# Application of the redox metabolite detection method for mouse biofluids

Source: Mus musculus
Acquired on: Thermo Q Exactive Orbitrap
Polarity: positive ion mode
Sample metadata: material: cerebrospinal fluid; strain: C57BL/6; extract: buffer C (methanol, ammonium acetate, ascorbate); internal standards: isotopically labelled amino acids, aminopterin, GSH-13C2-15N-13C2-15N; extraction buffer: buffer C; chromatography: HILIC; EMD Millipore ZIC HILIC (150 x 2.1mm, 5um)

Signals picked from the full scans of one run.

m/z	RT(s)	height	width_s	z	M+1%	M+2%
448.349	736	1.7e4	9	-	-	-
251.046	738	2.6e4	44	-	-	-
218.895	738	2.5e4	11	-	-	-
832.237	738	2.1e4	9	-	-	-
217.950	738	1.8e4	11	-	-	-
185.117	738	1.7e4	9	-	-	-
131.086	741	3.2e4	28	-	-	-
138.055	741	2.3e4	28	-	-	-
107.070	741	2.3e4	26	-	-	-
759.220	741	2.2e4	35	-	-	-
215.164	741	2.0e4	20	-	-	-
364.136	741	1.6e4	9	-	-	-
218.988	743	4.1e4	13	-	-	-
122.060	743	3.5e4	11	-	-	-
150.128	743	3.4e4	79	-	-	-
125.096	743	2.9e4	120	-	-	-
112.039	743	2.8e4	18	-	-	-
488.300	743	2.7e4	11	-	-	-
322.910	743	2.6e4	37	-	-	-
220.182	743	2.6e4	39	-	-	-
236.112	743	2.6e4	22	-	-	-
336.310	743	2.6e4	15	-	-	-
120.044	743	2.5e4	9	-	-	-
169.086	743	2.2e4	11	-	-	-
118.068	743	2.1e4	20	-	-	-
166.064	743	2.1e4	31	-	-	-
708.487	743	2.1e4	24	-	-	-
197.154	743	2.1e4	44	-	-	-
72.081	743	2.0e4	22	-	-	-
257.967	743	1.6e4	13	-	-	-
121.101	743	1.4e4	15	-	-	-
124.041	745	3.1e4	270	-	-	-
464.143	745	2.2e4	18	-	-	-
274.910	747	3.1e4	33	-	-	-
169.122	747	3.0e4	85	-	-	-
102.091	747	2.4e4	37	-	-	-
309.227	747	2.2e4	24	-	-	-
277.179	747	2.1e4	18	-	-	-
298.187	749	5.2e4	24	-	-	-
521.381	749	3.1e4	83	-	-	-
535.265	749	2.1e4	13	-	-	-
166.046	749	2.1e4	9	-	-	-
332.999	749	2.0e4	11	-	-	-
183.138	749	1.8e4	11	-	-	-
158.081	749	1.5e4	9	-	-	-
612.180	752	2.6e4	26	-	-	-
394.352	752	2.6e4	20	-	-	-
468.389	752	2.6e4	48	-	-	-
142.086	752	2.2e4	11	-	-	-
118.050	752	2.2e4	37	-	-	-
185.117	752	2.1e4	31	-	-	-
111.117	752	2.1e4	11	-	-	-
180.044	752	2.1e4	9	-	-	-
158.118	752	2.0e4	15	-	-	-
185.154	752	1.7e4	18	-	-	-
156.138	754	3.8e4	184	-	-	-
156.077	754	2.8e4	42	-	-	-
177.112	754	2.5e4	18	-	-	-
362.210	754	2.3e4	15	-	-	-
238.180	754	2.2e4	22	-	-	-
79.021	754	1.9e4	28	-	-	-
226.097	754	1.8e4	9	-	-	-
164.128	756	8.2e4	39	-	-	-
162.961	756	4.0e4	20	-	-	-
184.943	756	3.6e4	24	-	-	-
250.051	756	2.7e4	46	-	-	-
237.169	756	2.5e4	18	-	-	-
173.154	756	2.5e4	15	-	-	-
222.112	756	1.9e4	20	-	-	-
168.138	756	1.9e4	15	-	-	-
223.063	758	2.7e4	46	-	-	-
193.122	758	2.4e4	59	-	-	-
472.339	758	1.6e4	9	-	-	-
327.077	760	3.1e4	134	-	-	-
224.936	760	2.8e4	13	-	-	-
180.044	760	2.4e4	13	-	-	-
580.322	760	1.7e4	9	-	-	-
600.519	760	1.7e4	9	-	-	-
260.912	760	1.7e4	9	-	-	-
226.159	762	3.6e4	300	-	-	-
107.070	762	3.2e4	72	-	-	-
185.092	762	2.7e4	46	-	-	-
183.102	762	2.7e4	33	-	-	-
206.067	762	2.6e4	28	-	-	-
122.060	762	2.3e4	9	-	-	-
278.247	762	2.1e4	11	-	-	-
280.162	762	1.7e4	15	-	-	-
448.349	762	1.6e4	9	-	-	-
140.959	765	3.0e4	9	-	-	-
226.097	765	2.8e4	22	-	-	-
158.118	765	2.1e4	66	-	-	-
127.112	765	2.1e4	13	-	-	-
159.149	765	2.0e4	15	-	-	-
74.098	767	3.1e4	9	-	-	-
488.300	767	2.3e4	44	-	-	-
170.117	767	2.2e4	15	-	-	-
98.984	769	3.6e4	57	-	-	-
90.091	769	2.7e4	13	-	-	-
197.154	769	2.3e4	9	-	-	-
449.366	769	2.2e4	9	-	-	-
